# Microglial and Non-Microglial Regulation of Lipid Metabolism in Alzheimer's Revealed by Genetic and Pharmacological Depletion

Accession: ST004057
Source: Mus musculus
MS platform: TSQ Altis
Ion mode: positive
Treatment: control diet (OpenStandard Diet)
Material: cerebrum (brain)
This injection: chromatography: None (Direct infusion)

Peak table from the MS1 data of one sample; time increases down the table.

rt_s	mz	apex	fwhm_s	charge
26	678.6	1.7e5	6	-
27	639.7	2.1e5	28	-
27	699.8	1.8e5	9	-
27	524.2	1.8e5	11	-
27	712.1	1.7e5	16	-
28	949.9	2.0e5	5	-
28	964.0	2.0e5	8	-
28	560.0	1.7e5	4	-
30	648.0	1.9e5	9	-
31	854.2	2.0e5	9	-
32	594.0	2.1e5	9	-
32	556.7	1.8e5	10	-
33	606.7	1.8e5	10	-
34	590.6	1.9e5	9	-
34	698.0	1.7e5	8	-
36	728.3	1.8e5	14	-
36	872.2	1.6e5	7	-
36	611.9	1.5e5	8	-
37	650.9	2.0e5	25	-
37	936.4	2.0e5	22	-
37	965.1	1.7e5	5	-
37	622.6	1.6e5	16	-
38	656.9	2.1e5	19	-
38	664.1	2.0e5	6	-
38	638.5	2.0e5	314	-
38	596.1	1.5e5	9	-
39	636.6	2.0e5	20	-
39	971.4	2.0e5	9	-
39	685.8	1.9e5	11	-
39	997.3	1.8e5	5	-
39	592.4	1.7e5	13	-
39	620.1	1.6e5	9	-
39	550.0	1.2e5	6	-
40	635.0	2.2e5	11	-
40	921.1	2.1e5	9	-
41	625.1	2.2e5	31	-
42	565.0	2.2e5	13	-
42	909.6	2.1e5	264	-
42	515.0	2.0e5	18	-
42	637.9	1.9e5	7	-
